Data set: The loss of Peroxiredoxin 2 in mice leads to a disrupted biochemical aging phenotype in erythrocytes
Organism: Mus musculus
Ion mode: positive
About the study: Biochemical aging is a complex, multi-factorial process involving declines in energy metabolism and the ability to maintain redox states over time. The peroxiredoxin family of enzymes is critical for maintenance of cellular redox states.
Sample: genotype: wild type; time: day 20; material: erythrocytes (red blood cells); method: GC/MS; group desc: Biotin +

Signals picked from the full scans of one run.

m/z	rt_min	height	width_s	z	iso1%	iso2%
157.2	3.50	1.1e5	2	-	-	-
128.1	3.50	1.0e5	1	-	-	-
159.1	3.50	9.9e4	1	-	-	-
80.4	3.50	6.8e4	2	-	-	-
96.7	3.50	6.5e4	2	-	-	-
129.2	3.50	2.2e5	2	-	-	-
170.4	3.50	1.4e5	2	-	-	-
237.4	3.51	1.1e5	2	-	-	-
51.8	3.51	6.8e4	3	-	-	-
68.1	3.52	2.4e5	2	-	-	-
52.2	3.52	1.3e5	1	-	-	-
283.1	3.52	8.7e4	2	1	19	-
111.3	3.52	1.6e5	2	-	-	-
53.2	3.52	1.5e5	1	-	-	-
66.2	3.52	1.1e5	2	-	-	-
205.5	3.52	6.4e4	2	-	-	-
206.5	3.53	1.6e5	1	-	-	-
209.1	3.53	1.0e5	2	-	-	-
178.1	3.53	1.5e5	1	-	-	-
162.3	3.53	1.2e5	1	-	-	-
151.1	3.54	2.1e5	1	-	-	-
267.1	3.54	7.6e4	1	-	-	-
89.1	3.54	6.3e4	1	-	-	-
186.2	3.55	1.5e5	1	-	-	-
79.0	3.55	6.9e4	1	-	-	-
168.8	3.55	6.0e4	2	-	-	-
154.8	3.55	1.6e5	2	-	-	-
63.1	3.55	1.2e5	2	-	-	-
112.1	3.56	1.5e5	2	-	-	-
280.8	3.56	1.2e5	3	-	-	-
154.4	3.56	9.4e4	1	-	-	-
129.2	3.56	2.6e5	1	-	-	-
53.1	3.56	2.6e5	1	-	-	-
113.2	3.56	2.1e5	2	-	-	-
155.2	3.56	2.0e5	3	-	-	-
117.1	3.56	1.7e5	1	-	-	-
82.2	3.56	1.4e5	1	-	-	-
88.0	3.56	1.2e5	1	-	-	-
67.0	3.56	1.0e5	2	-	-	-
79.3	3.56	1.0e5	1	-	-	-
126.2	3.56	9.4e4	1	-	-	-
96.2	3.56	9.3e4	3	-	-	-
118.2	3.56	8.3e4	1	-	-	-
221.3	3.56	7.7e4	2	-	-	-
51.3	3.56	6.6e4	3	-	-	-
138.7	3.56	6.5e4	2	-	-	-
153.2	3.56	6.4e4	2	-	-	-
83.1	3.57	1.5e5	2	-	-	-
97.2	3.57	1.3e5	2	-	-	-
80.9	3.57	6.2e4	2	-	-	-
119.5	3.57	9.7e4	2	-	-	-
52.2	3.57	6.2e4	2	-	-	-
90.9	3.58	8.5e4	1	-	-	-
60.0	3.60	7.7e4	1	-	-	-
66.1	3.60	6.4e4	4	-	-	-
187.7	3.60	1.1e5	2	-	-	-
133.2	3.61	9.1e4	2	-	-	-
132.7	3.61	9.7e4	1	-	-	-
149.1	3.61	8.2e4	4	-	-	-
206.0	3.62	7.6e4	3	-	-	-
281.4	3.63	1.5e5	2	-	-	-
78.0	3.63	8.3e4	2	-	-	-
119.1	3.63	8.2e4	4	-	-	-
104.3	3.63	6.0e4	3	-	-	-
51.1	3.63	8.5e4	4	-	-	-
103.2	3.63	6.8e4	2	-	-	-
91.1	3.63	6.6e4	1	-	-	-
67.1	3.64	7.2e4	4	-	-	-
66.7	3.64	6.1e4	1	-	-	-
145.1	3.65	1.7e5	3	-	-	-
57.2	3.65	2.0e5	2	-	-	-
54.2	3.65	9.1e4	2	-	-	-
56.1	3.66	2.4e5	3	-	-	-
70.0	3.66	1.9e5	2	-	-	-
85.3	3.66	1.9e5	1	-	-	-
52.2	3.66	1.2e5	1	-	-	-
115.2	3.66	7.4e4	2	-	-	-
144.1	3.66	7.0e4	3	-	-	-
128.6	3.68	1.7e5	2	-	-	-
102.1	3.68	1.5e5	1	-	-	-
173.2	3.68	1.1e5	1	1	17	-
128.0	3.68	9.3e4	2	-	-	-
158.9	3.68	8.8e4	2	-	-	-
60.1	3.68	8.7e4	2	-	-	-
156.7	3.68	7.7e4	1	-	-	-
114.3	3.68	7.6e4	2	-	-	-
156.1	3.68	6.7e4	2	-	-	-
101.0	3.68	6.3e4	3	-	-	-
129.1	3.68	2.4e5	2	-	-	-
100.0	3.68	2.0e5	2	-	-	-
209.3	3.68	7.1e4	5	-	-	-
157.1	3.68	6.9e4	1	-	-	-
66.4	3.69	8.7e4	3	-	-	-
249.1	3.70	1.6e5	1	-	-	-
279.8	3.70	1.3e5	2	-	-	-
252.3	3.70	1.0e5	1	1	25	-
280.3	3.70	9.8e4	2	-	-	-
118.9	3.70	7.2e4	3	-	-	-
267.0	3.70	7.0e4	2	-	-	-
265.2	3.70	1.4e5	2	-	-	-
193.1	3.70	1.4e5	2	-	-	-
85.1	3.70	1.0e5	1	-	-	-
266.2	3.70	7.6e4	2	-	-	-
116.3	3.70	7.6e4	3	-	-	-
87.5	3.70	7.4e4	2	-	-	-
68.0	3.70	6.3e4	2	-	-	-
145.4	3.71	8.4e4	3	-	-	-
206.1	3.72	1.6e5	2	-	-	-
170.0	3.72	9.9e4	2	-	-	-
95.7	3.72	9.6e4	1	-	-	-
262.0	3.72	7.3e4	1	-	-	-
94.9	3.72	7.0e4	2	-	-	-
144.3	3.72	6.7e4	1	-	-	-
174.2	3.72	6.3e4	2	-	-	-
189.1	3.72	2.6e5	1	-	-	-
131.1	3.72	2.2e5	1	-	-	-
264.2	3.72	2.1e5	1	-	-	-
204.6	3.72	1.8e5	2	-	-	-
219.5	3.72	1.8e5	1	-	-	-
117.1	3.72	1.5e5	2	-	-	-
83.2	3.72	1.0e5	2	-	-	-
115.3	3.72	1.0e5	2	-	-	-
132.1	3.72	1.0e5	2	-	-	-
190.2	3.72	1.0e5	4	-	-	-
103.0	3.72	8.9e4	2	-	-	-
51.9	3.72	6.3e4	1	-	-	-
68.6	3.73	8.5e4	2	-	-	-
205.8	3.73	8.1e4	4	-	-	-
96.1	3.73	8.8e4	2	-	-	-
100.0	3.75	1.5e5	2	-	-	-
66.4	3.75	6.9e4	1	-	-	-
70.2	3.76	1.2e5	3	-	-	-
143.1	3.77	7.3e4	2	-	-	-
103.1	3.77	8.2e4	2	-	-	-
105.0	3.78	9.6e4	2	-	-	-
170.1	3.78	8.8e4	4	-	-	-
119.1	3.78	6.9e4	3	-	-	-
91.2	3.78	5.9e4	2	-	-	-
63.2	3.79	8.3e4	2	-	-	-
209.2	3.79	1.2e5	2	-	-	-
206.3	3.80	6.8e4	3	-	-	-
265.1	3.80	6.8e4	1	-	-	-
117.3	3.80	7.3e4	2	-	-	-
145.8	3.80	6.5e4	2	-	-	-
99.9	3.81	7.1e4	2	-	-	-
187.1	3.81	6.4e4	2	-	-	-
221.1	3.82	6.1e4	1	-	-	-
66.5	3.83	6.4e4	3	-	-	-
125.0	3.83	6.3e4	2	-	-	-
116.2	3.83	1.2e5	1	-	-	-
158.0	3.83	7.6e4	1	-	-	-
145.3	3.83	7.5e4	3	-	-	-
146.3	3.84	9.7e4	3	-	-	-
280.8	3.84	1.8e5	4	-	-	-
249.1	3.85	8.3e4	3	-	-	-
141.1	3.85	8.3e4	2	-	-	-
169.9	3.86	9.5e4	2	-	-	-
267.2	3.86	6.7e4	2	1	15	-
142.2	3.86	6.4e4	2	-	-	-
96.1	3.88	1.1e5	2	-	-	-
68.1	3.88	1.5e5	2	-	-	-
84.4	3.88	1.4e5	2	-	-	-
113.2	3.88	2.1e5	1	-	-	-
84.1	3.88	2.1e5	2	-	-	-
55.2	3.89	2.6e5	2	-	-	-
182.2	3.89	2.5e5	1	-	-	-
54.1	3.89	2.4e5	2	-	-	-
97.1	3.89	2.1e5	1	-	-	-
106.1	3.89	1.3e5	1	1	15	-
99.2	3.89	1.2e5	2	-	-	-
51.1	3.89	1.1e5	2	-	-	-
125.0	3.89	9.8e4	2	-	-	-
141.1	3.89	8.9e4	2	-	-	-
154.0	3.89	8.3e4	1	-	-	-
50.3	3.89	8.2e4	2	-	-	-
53.1	3.89	6.8e4	2	-	-	-
197.6	3.89	5.9e4	2	-	-	-
120.4	3.89	1.0e5	1	-	-	-
194.3	3.89	6.8e4	3	-	-	-
96.6	3.90	8.5e4	2	-	-	-
188.0	3.90	2.1e5	3	-	-	-
117.0	3.90	6.3e4	4	-	-	-
120.0	3.91	2.4e5	2	-	-	-
146.5	3.91	1.9e5	2	-	-	-
119.2	3.91	9.3e4	2	-	-	-
103.1	3.91	7.5e4	2	-	-	-
206.1	3.91	6.5e4	1	-	-	-
194.1	3.91	6.3e4	2	-	-	-
90.9	3.91	6.8e4	2	-	-	-
149.0	3.93	8.8e4	1	-	-	-
145.5	3.93	7.3e4	3	-	-	-
119.6	3.93	8.0e4	2	-	-	-
191.1	3.94	1.1e5	12	-	-	-
281.4	3.96	1.5e5	2	-	-	-
193.1	3.96	1.0e5	3	-	-	-
68.8	3.96	1.4e5	3	-	-	-
67.1	3.96	7.6e4	3	-	-	-
130.1	3.96	7.3e4	2	-	-	-
172.1	3.96	7.0e4	1	-	-	-
81.0	3.96	6.7e4	1	-	-	-
